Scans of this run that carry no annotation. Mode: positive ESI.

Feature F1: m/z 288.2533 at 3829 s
88.076:11 106.086:85 227.201:100 270.243:13

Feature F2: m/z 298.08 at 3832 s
93.057:4 100.868:3 107.042:3 108.044:9 163.013:3 169.845:3 191.996:3 277.134:3 289.079:100 290.083:10

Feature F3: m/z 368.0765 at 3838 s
210.149:6 228.159:3 242.175:3 337.212:72 350.066:46 351.069:100

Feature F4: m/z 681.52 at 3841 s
209.165:6 336.229:8 337.232:8 435.334:14 436.337:28 453.364:6 644.495:6 662.505:100 663.508:29 681.518:5

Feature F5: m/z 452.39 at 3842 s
209.165:29 210.149:7 226.192:10 326.280:3 336.228:22 343.307:2 417.323:5 435.333:100

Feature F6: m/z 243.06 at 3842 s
154.004:3 169.027:42 187.038:94 197.033:37 197.058:77 215.069:13 224.994:3 225.065:100 225.977:3

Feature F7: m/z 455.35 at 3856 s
209.165:24 210.168:24 226.191:7 227.195:7 336.228:8 337.232:21 338.234:6 418.326:6 436.337:100 437.339:94

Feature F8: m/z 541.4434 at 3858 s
201.102:88 293.066:7 449.114:11 453.345:11 455.348:8 495.387:8 496.392:100 523.113:81 524.114:12 524.159:9

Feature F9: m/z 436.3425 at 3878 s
209.166:28 210.150:24 210.169:13 211.153:10 226.192:58 227.196:27 336.230:100 337.233:97 417.324:26 418.328:42

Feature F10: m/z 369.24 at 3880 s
210.149:6 227.176:2 228.159:3 242.175:4 337.212:67 351.069:100

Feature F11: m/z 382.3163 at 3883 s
96.887:3 103.075:100 175.133:30 332.230:3 333.764:3 337.229:3 337.259:6 350.066:10 354.025:3 364.082:4

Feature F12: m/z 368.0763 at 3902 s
210.149:6 227.176:2 228.160:4 242.175:3 324.326:6 337.212:74 350.066:91 351.069:100

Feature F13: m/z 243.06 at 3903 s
154.003:3 169.027:39 187.038:93 197.033:37 197.058:74 198.054:2 215.069:11 224.994:2 225.065:100 225.977:5

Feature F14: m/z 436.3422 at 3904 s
209.165:16 210.168:23 211.152:24 226.191:39 227.195:40 336.228:20 337.232:97 338.234:100 418.325:25 419.329:42

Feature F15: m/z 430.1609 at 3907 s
230.891:7 255.081:7 311.294:63 357.049:7 367.247:10 368.075:13 385.103:100 385.240:8 402.063:8 413.077:26

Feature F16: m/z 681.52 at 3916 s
209.165:7 336.229:9 337.232:8 435.334:16 436.337:35 453.364:7 563.400:5 644.495:5 662.505:100 663.508:39

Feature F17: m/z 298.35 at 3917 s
108.044:2 140.908:1 213.903:1 218.821:1 253.165:2 262.786:1 280.264:1 289.079:15 290.082:2 298.347:100

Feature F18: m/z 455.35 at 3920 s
209.165:27 210.168:26 226.191:8 227.195:7 336.228:7 337.232:22 338.234:6 418.326:6 436.336:100 437.339:81

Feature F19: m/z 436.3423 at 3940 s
209.165:26 210.149:22 210.168:9 211.152:6 226.191:53 227.195:21 336.228:100 337.232:71 417.322:29 418.326:30

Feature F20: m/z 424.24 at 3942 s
239.147:2 252.817:2 261.973:2 295.235:2 320.295:15 321.298:100 374.223:2 379.305:31 397.082:5 406.035:3

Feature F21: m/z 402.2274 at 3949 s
237.112:68 238.115:82 339.218:17 358.056:36 358.173:15 369.240:5 370.242:8 371.244:100 385.258:4 388.114:4

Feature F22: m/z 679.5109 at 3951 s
209.166:5 326.282:6 336.230:10 435.336:20 436.320:6 452.362:12 562.399:7 643.495:8 661.505:100 662.509:17

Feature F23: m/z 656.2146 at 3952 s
285.963:4 391.077:4 415.255:6 450.142:4 542.211:5 555.134:10 596.526:18 600.258:5 611.161:100 611.476:28

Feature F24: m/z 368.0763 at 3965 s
210.149:6 227.175:3 228.159:4 242.175:4 323.038:2 324.326:13 337.212:72 350.066:83 351.069:100

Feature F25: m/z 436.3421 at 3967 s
210.149:13 210.168:23 226.191:40 227.195:36 336.227:22 337.232:100 338.234:74 392.346:19 418.326:36 419.329:36

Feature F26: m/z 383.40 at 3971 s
210.149:4 242.175:12 243.064:100 337.190:4 351.069:3 355.055:11 356.056:12 365.321:7 366.061:4 374.291:9

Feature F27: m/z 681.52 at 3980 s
209.165:7 336.229:10 337.232:9 435.334:19 436.337:36 453.364:7 454.347:6 644.495:7 662.506:100 663.509:51

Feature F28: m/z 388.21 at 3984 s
163.075:13 332.134:2 337.212:13 338.216:18 343.154:12 355.223:21 356.226:25 369.238:77 370.242:100

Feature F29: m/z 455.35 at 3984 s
209.165:23 210.168:22 226.191:7 227.195:8 336.228:7 337.232:20 338.235:5 418.326:6 436.337:100 437.339:90

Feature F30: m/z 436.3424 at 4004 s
209.165:28 210.149:23 210.168:11 211.152:7 226.191:56 227.195:22 336.228:100 337.232:80 417.322:29 418.326:36

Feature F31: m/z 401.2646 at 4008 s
283.263:16 338.216:19 369.238:6 370.242:100 384.257:5

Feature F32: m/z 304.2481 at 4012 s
175.003:9 204.044:42 220.039:59 221.043:9 232.039:100 233.043:18 248.034:25 276.029:86 276.049:13 277.033:17

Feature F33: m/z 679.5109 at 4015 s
326.283:7 336.231:12 435.336:22 436.320:7 452.363:14 562.400:8 643.496:8 661.506:100 662.510:30 679.516:14

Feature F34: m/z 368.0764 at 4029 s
210.149:6 227.176:2 228.160:2 242.175:3 324.326:3 337.212:68 350.066:27 351.070:100

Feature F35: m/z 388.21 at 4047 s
163.075:23 337.212:12 338.216:20 343.154:16 355.223:20 356.226:25 369.238:73 370.082:2 370.242:100

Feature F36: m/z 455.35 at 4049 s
209.165:24 210.168:25 226.191:7 227.195:8 336.228:8 337.232:20 338.234:6 418.326:6 436.337:100 437.339:80

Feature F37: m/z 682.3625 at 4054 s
436.338:4 437.340:7 438.342:6 582.244:4 637.306:6 638.309:100 646.501:3 662.501:4 664.510:95 665.513:12

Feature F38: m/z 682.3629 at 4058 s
336.228:2 337.232:4 435.333:3 436.337:9 437.340:8 564.403:2 637.306:22 645.497:3 663.508:100 664.511:16

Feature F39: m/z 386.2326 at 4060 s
245.059:3 350.066:13 368.077:100 368.389:11 369.080:8

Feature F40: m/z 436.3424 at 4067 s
209.165:27 210.149:21 210.168:12 211.152:8 226.192:54 227.195:21 336.228:100 337.232:76 417.323:27 418.326:36

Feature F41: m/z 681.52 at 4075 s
209.165:7 336.229:9 337.232:9 435.334:16 436.337:33 453.364:7 563.400:6 644.495:6 662.505:100 663.508:38

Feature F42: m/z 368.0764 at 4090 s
210.149:6 227.175:2 228.160:3 242.175:4 337.212:73 350.066:23 351.069:100

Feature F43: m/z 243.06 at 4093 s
154.003:3 169.027:36 187.038:97 197.033:39 197.058:76 215.069:12 224.994:6 225.065:100 225.977:14 238.973:2

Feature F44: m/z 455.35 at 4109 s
209.165:22 210.168:22 226.191:7 227.195:7 336.228:7 337.232:19 338.234:7 418.326:6 436.336:86 437.339:100

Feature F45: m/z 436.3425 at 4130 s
209.165:28 210.149:24 210.168:10 211.152:8 226.191:58 227.195:27 336.228:100 337.232:88 417.322:27 418.326:39

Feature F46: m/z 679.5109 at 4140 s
209.166:5 326.282:6 336.230:11 435.336:20 436.320:6 452.363:12 562.400:7 643.495:7 661.505:100 662.509:16

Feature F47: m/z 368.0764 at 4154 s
210.149:5 228.159:2 242.175:3 337.212:55 350.066:15 351.069:100

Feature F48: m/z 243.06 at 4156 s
154.003:5 169.027:45 187.038:99 197.033:39 197.058:73 215.069:11 224.993:13 225.065:100 225.978:24 238.973:6

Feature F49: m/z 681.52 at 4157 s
209.165:6 336.229:9 337.232:9 435.334:18 436.337:36 453.364:8 563.400:6 644.494:6 662.505:100 663.508:63

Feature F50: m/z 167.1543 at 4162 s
66.037:5 68.908:5 68.986:5 81.952:5 122.096:100 124.112:17 126.128:26 139.123:50 150.128:15 152.131:11

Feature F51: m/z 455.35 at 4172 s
209.165:24 210.168:24 226.191:7 227.195:7 336.228:7 337.232:23 338.234:8 418.326:6 436.336:92 437.339:100

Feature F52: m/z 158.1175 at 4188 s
113.060:10 114.091:39 140.107:100 141.139:3

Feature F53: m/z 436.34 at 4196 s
209.165:26 210.149:25 210.168:11 211.152:9 226.191:57 227.195:23 336.228:100 337.232:84 417.322:30 418.326:38

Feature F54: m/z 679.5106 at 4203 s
326.283:7 336.230:12 435.336:21 436.320:7 452.363:13 562.400:8 643.495:9 661.506:100 662.509:30 679.516:14

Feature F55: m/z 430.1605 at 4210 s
144.847:5 153.924:5 157.961:5 206.106:5 264.125:6 285.795:5 368.077:14 385.103:100 385.242:7 413.076:14

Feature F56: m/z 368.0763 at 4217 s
210.149:3 242.175:2 337.212:38 350.066:44 351.069:100

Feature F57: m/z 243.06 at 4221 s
169.027:43 187.038:95 197.033:41 197.058:75 197.961:6 215.069:12 224.994:20 225.065:100 225.977:31 238.973:6

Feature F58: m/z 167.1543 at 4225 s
51.025:5 74.074:5 91.870:5 122.096:100 124.112:11 126.128:17 139.123:49 147.063:5 150.128:23 161.993:5

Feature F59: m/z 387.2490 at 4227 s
227.175:2 337.212:23 355.223:29 369.080:7 369.238:100

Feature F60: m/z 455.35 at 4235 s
209.165:17 210.168:17 226.191:5 227.195:5 336.228:5 337.232:14 338.235:5 435.333:5 436.337:63 437.339:100

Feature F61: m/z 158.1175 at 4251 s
113.060:10 114.091:38 140.107:100 141.139:3

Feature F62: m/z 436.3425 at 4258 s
209.165:25 210.149:18 210.168:13 211.152:8 226.191:46 227.195:27 336.228:70 337.232:100 417.323:18 418.326:45

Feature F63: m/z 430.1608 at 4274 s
205.927:5 208.953:6 237.756:5 240.755:5 318.923:8 319.925:6 320.919:20 368.076:12 385.103:100 413.077:10

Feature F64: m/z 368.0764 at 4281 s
210.149:2 337.212:21 350.066:12 351.069:100

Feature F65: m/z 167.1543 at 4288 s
62.942:8 99.138:7 103.962:7 122.096:100 124.112:15 126.128:17 139.123:38 150.128:15 150.874:6 152.131:8

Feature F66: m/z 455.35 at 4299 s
209.165:13 210.168:12 226.192:4 227.195:4 336.229:4 337.232:12 338.234:5 435.333:5 436.337:49 437.340:100

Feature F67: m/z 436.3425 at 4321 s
209.165:20 210.149:22 210.168:15 211.152:10 226.192:38 227.195:31 336.228:64 337.232:100 417.322:13 418.326:48

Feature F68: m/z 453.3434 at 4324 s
209.165:34 210.149:8 210.168:5 226.191:12 326.280:3 336.228:23 337.232:7 417.322:5 435.333:100 436.336:50

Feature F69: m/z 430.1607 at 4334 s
318.922:13 320.919:33 342.019:7 368.077:11 384.732:6 384.768:6 385.103:100 392.029:6 413.077:10 416.506:6

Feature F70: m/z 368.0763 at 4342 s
337.212:15 350.066:17 351.069:100

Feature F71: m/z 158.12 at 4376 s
113.060:11 114.091:38 140.107:100 141.139:2

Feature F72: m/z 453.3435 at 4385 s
209.165:32 210.149:7 210.168:6 226.191:10 326.280:3 336.228:20 337.232:8 417.323:4 435.333:88 436.336:100

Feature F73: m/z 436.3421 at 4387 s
209.165:29 210.149:22 210.168:9 211.152:8 226.191:50 227.195:28 336.228:89 337.232:100 417.322:23 418.326:45

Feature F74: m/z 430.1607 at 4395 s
110.872:6 255.163:5 318.923:12 320.919:31 360.237:6 368.076:15 385.103:100 413.074:12 413.934:7 422.997:6

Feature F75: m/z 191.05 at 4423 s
116.987:20 119.003:10 129.959:45 144.982:41 145.027:12 145.990:100 163.037:8 175.049:57 175.920:7 175.964:13

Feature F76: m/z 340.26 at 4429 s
209.165:5 210.149:25 227.176:13 228.160:4 276.728:100 277.229:30 322.035:42 324.987:4 331.254:57 331.756:22

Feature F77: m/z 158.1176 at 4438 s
113.060:11 114.091:40 140.107:100

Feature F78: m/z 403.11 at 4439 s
120.023:6 144.078:4 245.050:4 277.766:4 294.969:4 340.043:4 358.056:100 362.982:3 371.245:14 384.765:17

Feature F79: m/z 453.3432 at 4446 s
209.165:32 210.149:7 210.168:6 226.191:10 336.228:21 337.232:7 417.322:4 418.326:3 435.333:92 436.336:100

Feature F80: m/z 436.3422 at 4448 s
209.165:25 210.149:18 210.168:12 226.191:49 227.195:32 336.228:89 337.232:100 391.284:14 417.322:18 418.326:41

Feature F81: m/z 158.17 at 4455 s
113.060:10 114.091:34 140.107:100

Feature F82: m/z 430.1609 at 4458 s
208.954:16 210.950:7 318.923:36 320.919:75 342.018:13 362.653:6 368.077:6 385.103:100 413.074:12 413.929:18

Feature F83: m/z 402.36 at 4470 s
166.170:5 173.194:5 331.071:11 338.216:19 348.098:9 357.071:17 361.119:6 370.242:100 384.256:7 384.766:35

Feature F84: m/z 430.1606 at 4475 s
208.953:5 210.951:3 318.923:16 320.919:30 386.087:100 413.077:5

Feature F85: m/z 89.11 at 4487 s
59.979:7 60.602:6 63.315:6 63.791:5 67.439:6 72.044:12 72.081:100 75.476:6 83.798:7 85.659:6

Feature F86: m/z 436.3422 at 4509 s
209.165:16 210.149:14 210.169:12 226.191:35 227.195:31 336.228:55 337.232:100 375.837:7 391.285:36 418.326:45

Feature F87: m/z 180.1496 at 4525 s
52.034:3 109.076:4 120.024:5 122.096:9 137.107:100 139.123:16 163.123:80 170.796:3 178.135:2

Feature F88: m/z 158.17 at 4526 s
113.060:10 114.091:40 140.107:100

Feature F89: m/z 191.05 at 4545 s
116.987:18 119.003:12 120.024:8 129.959:48 144.982:38 145.027:9 145.990:100 162.993:5 175.049:39 175.964:10

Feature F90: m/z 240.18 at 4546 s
79.047:6 113.967:6 166.959:6 174.039:7 195.123:50 221.961:8 222.946:7 222.993:100 223.977:46 230.081:6

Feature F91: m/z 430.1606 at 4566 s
120.024:3 208.953:5 210.950:2 318.922:17 320.919:41 350.975:3 386.087:100 413.079:5 413.928:3

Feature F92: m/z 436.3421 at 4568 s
209.165:23 210.149:19 210.168:13 226.191:42 227.195:25 336.228:60 337.232:100 337.973:11 391.284:74 418.326:54

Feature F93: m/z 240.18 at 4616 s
99.044:5 103.027:5 120.023:10 166.209:6 187.935:5 195.123:37 222.945:9 222.993:100 223.977:56 230.275:5

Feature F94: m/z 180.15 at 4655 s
78.049:4 96.926:3 109.076:4 122.097:7 137.107:100 139.123:14 151.123:4 163.123:93 173.125:3 176.074:3

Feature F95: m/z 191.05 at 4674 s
116.987:15 119.003:8 120.024:6 129.959:50 144.982:42 145.990:100 146.998:6 175.049:39 175.920:6 175.964:7

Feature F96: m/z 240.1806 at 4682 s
66.936:6 120.023:7 136.006:5 169.187:5 189.206:6 195.123:46 221.995:5 222.140:4 222.993:100 223.977:72

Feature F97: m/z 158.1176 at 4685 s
113.060:11 114.091:38 140.107:100

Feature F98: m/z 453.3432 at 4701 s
209.165:11 210.149:2 210.168:4 226.192:3 336.228:7 337.232:6 435.333:17 436.336:100

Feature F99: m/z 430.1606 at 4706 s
117.995:8 120.024:10 208.953:17 318.922:45 320.919:60 342.019:8 350.976:10 368.074:9 385.103:100 413.930:9

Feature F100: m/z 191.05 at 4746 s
98.977:7 116.987:26 119.003:12 129.959:63 144.982:59 145.990:100 146.997:8 162.993:7 175.049:34 175.964:8

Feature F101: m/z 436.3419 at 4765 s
178.876:6 178.907:6 226.191:15 227.195:10 324.913:10 336.228:24 337.231:34 337.974:9 391.284:100 418.326:12

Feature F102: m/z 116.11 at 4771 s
51.947:5 72.081:15 98.096:100 111.008:6

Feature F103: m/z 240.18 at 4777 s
74.017:6 117.996:6 119.084:6 120.024:10 193.958:7 194.839:6 195.123:54 210.122:6 222.993:100 223.977:65

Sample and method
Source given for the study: environmental samples
Mass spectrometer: LTQ Orbitrap Velos Pro
Study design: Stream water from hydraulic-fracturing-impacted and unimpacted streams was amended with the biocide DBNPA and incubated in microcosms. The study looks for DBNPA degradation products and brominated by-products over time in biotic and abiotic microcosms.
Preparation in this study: Filtered stream water, nano-HPLC on in-house C18 column (ACN/water/formic acid gradient), LTQ Orbitrap Velos Pro, positive ESI, data-dependent top 5 CID MS2.
Time: day 14
Health: hydraulic fracturing impacted
Setting: Laurel stream
Microcosm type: biotic
Material: stream water
Treatment: DBNPA biocide
Project: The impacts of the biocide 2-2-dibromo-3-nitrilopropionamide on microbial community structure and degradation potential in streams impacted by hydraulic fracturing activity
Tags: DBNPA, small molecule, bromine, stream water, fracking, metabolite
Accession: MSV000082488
